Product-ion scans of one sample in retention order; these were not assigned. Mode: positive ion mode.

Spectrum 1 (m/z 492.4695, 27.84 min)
[208.206,1.00]
[133.085,0.25]
[145.122,0.20]
[195.124,0.16]
[226.217,0.15]
[89.060,0.15]
[196.205,0.14]
[209.210,0.14]
[251.185,0.12]
[177.112,0.09]
[101.096,0.09]
[236.236,0.08]
[429.374,0.05]
[149.023,0.05]
[102.128,0.05]
[97.102,0.05]
[151.096,0.05]
[141.163,0.04]

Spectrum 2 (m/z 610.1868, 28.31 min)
[355.071,1.00]
[221.085,0.34]
[356.071,0.31]
[281.052,0.23]
[266.999,0.18]
[239.095,0.17]
[357.069,0.14]
[299.062,0.13]
[147.066,0.13]
[400.985,0.12]
[149.045,0.12]
[285.010,0.10]
[415.037,0.10]
[222.085,0.06]
[282.052,0.05]
[401.985,0.04]
[268.000,0.04]
[167.055,0.03]

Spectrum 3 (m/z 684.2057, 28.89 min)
[341.018,1.00]
[355.071,0.81]
[429.090,0.67]
[359.029,0.57]
[221.085,0.54]
[239.095,0.31]
[342.019,0.28]
[430.090,0.26]
[356.071,0.26]
[225.043,0.25]
[207.032,0.24]
[147.066,0.24]
[281.051,0.22]
[149.045,0.22]
[360.029,0.16]
[299.062,0.15]
[266.999,0.13]
[431.088,0.13]

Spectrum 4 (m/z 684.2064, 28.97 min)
[341.019,1.00]
[355.071,0.90]
[429.090,0.74]
[359.029,0.73]
[221.085,0.53]
[239.095,0.39]
[225.043,0.29]
[430.091,0.28]
[356.071,0.28]
[342.019,0.28]
[149.045,0.24]
[147.066,0.23]
[207.032,0.22]
[281.051,0.22]
[360.029,0.19]
[299.062,0.18]
[431.088,0.13]
[266.999,0.13]

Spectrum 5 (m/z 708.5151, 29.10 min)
[607.393,1.00]
[551.330,0.81]
[663.456,0.49]
[608.396,0.37]
[495.267,0.32]
[552.334,0.25]
[664.459,0.20]
[496.271,0.08]
[609.398,0.06]
[553.336,0.03]
[665.464,0.03]
[439.204,0.02]

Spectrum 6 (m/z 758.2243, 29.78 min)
[281.051,1.00]
[299.062,0.93]
[341.018,0.54]
[355.070,0.51]
[415.037,0.50]
[221.085,0.45]
[359.029,0.42]
[149.045,0.42]
[147.066,0.39]
[239.095,0.36]
[429.089,0.31]
[225.043,0.24]
[282.052,0.22]
[300.063,0.18]
[167.055,0.18]
[416.038,0.17]
[207.032,0.17]
[356.071,0.15]

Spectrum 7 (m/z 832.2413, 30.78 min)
[355.071,1.00]
[281.052,0.47]
[221.085,0.46]
[299.062,0.38]
[239.095,0.32]
[356.071,0.30]
[149.045,0.23]
[147.066,0.23]
[341.019,0.21]
[415.038,0.20]
[225.043,0.16]
[359.029,0.14]
[267.000,0.13]
[207.033,0.12]
[357.069,0.12]
[285.010,0.10]
[282.052,0.10]
[167.056,0.10]

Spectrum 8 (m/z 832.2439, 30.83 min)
[355.071,1.00]
[281.052,0.46]
[221.085,0.43]
[299.062,0.39]
[239.095,0.32]
[356.071,0.29]
[149.045,0.23]
[147.066,0.23]
[341.018,0.20]
[415.037,0.20]
[225.043,0.16]
[359.029,0.15]
[357.069,0.12]
[267.000,0.12]
[207.033,0.12]
[285.010,0.11]
[167.056,0.10]
[282.052,0.10]

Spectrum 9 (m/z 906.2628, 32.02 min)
[341.019,1.00]
[221.085,0.97]
[355.071,0.88]
[281.052,0.75]
[239.095,0.70]
[359.029,0.64]
[149.045,0.63]
[147.066,0.61]
[299.062,0.57]
[225.043,0.56]
[207.033,0.43]
[267.000,0.40]
[285.010,0.32]
[356.071,0.25]
[167.056,0.25]
[342.020,0.24]
[400.985,0.19]
[222.086,0.16]

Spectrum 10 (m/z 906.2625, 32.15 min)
[221.085,1.00]
[355.070,0.95]
[341.018,0.94]
[239.095,0.89]
[359.029,0.78]
[281.052,0.76]
[149.045,0.73]
[299.062,0.71]
[225.043,0.66]
[147.066,0.63]
[207.033,0.42]
[285.010,0.39]
[167.056,0.38]
[266.999,0.36]
[356.072,0.27]
[342.018,0.25]
[400.984,0.20]
[360.030,0.19]

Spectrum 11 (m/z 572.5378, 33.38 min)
[313.274,1.00]
[239.238,0.69]
[314.277,0.12]
[257.248,0.08]
[331.285,0.06]
[109.101,0.06]
[240.242,0.05]
[95.086,0.05]
[123.117,0.04]
[97.101,0.04]

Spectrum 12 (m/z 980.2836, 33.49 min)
[281.052,1.00]
[149.045,0.92]
[221.085,0.90]
[299.062,0.90]
[147.066,0.85]
[239.095,0.75]
[225.043,0.73]
[341.019,0.68]
[359.029,0.51]
[207.032,0.48]
[167.056,0.46]
[266.999,0.37]
[355.071,0.34]
[285.010,0.34]
[326.966,0.21]
[282.051,0.20]
[300.063,0.18]
[342.018,0.16]

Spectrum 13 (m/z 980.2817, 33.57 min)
[281.052,1.00]
[221.085,0.92]
[149.045,0.86]
[147.066,0.81]
[299.062,0.77]
[341.018,0.72]
[239.095,0.66]
[225.043,0.65]
[207.033,0.51]
[359.029,0.47]
[267.000,0.42]
[167.055,0.35]
[355.070,0.32]
[285.010,0.30]
[326.967,0.22]
[282.052,0.21]
[342.019,0.18]
[300.063,0.17]

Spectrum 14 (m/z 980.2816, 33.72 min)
[281.051,1.00]
[221.085,0.91]
[149.045,0.88]
[299.062,0.86]
[147.066,0.81]
[225.043,0.73]
[239.095,0.71]
[341.019,0.69]
[359.029,0.51]
[207.032,0.49]
[167.056,0.42]
[267.000,0.38]
[355.071,0.35]
[285.010,0.34]
[282.052,0.21]
[326.966,0.21]
[300.062,0.17]
[342.019,0.17]

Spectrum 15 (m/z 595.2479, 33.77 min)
[595.249,1.00]
[264.970,0.16]
[282.979,0.15]
[300.989,0.10]
[375.029,0.08]
[357.018,0.08]
[246.958,0.05]
[535.232,0.05]
[295.196,0.05]
[577.236,0.05]
[369.233,0.05]
[283.020,0.04]

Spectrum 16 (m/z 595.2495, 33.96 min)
[595.249,1.00]
[264.969,0.18]
[282.980,0.17]
[300.989,0.09]
[369.232,0.08]
[357.019,0.08]
[246.959,0.07]
[375.028,0.07]
[535.229,0.06]
[283.017,0.05]
[331.216,0.04]
[295.195,0.04]
[503.195,0.04]
[387.243,0.04]
[457.352,0.04]

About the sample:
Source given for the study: freshwater phytoplankton environmental sample
Mass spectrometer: impact
Method: C18 reversed-phase, ESI positive, Bruker Impact HD QTOF
Extract: 75% methanol in water
Material: plankton net biomass from pond surface water
Setting: eutrophic fishpond
Title: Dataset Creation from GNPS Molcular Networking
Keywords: cyanobacteria, cyanopeptides, eutrophication, harmful bloom
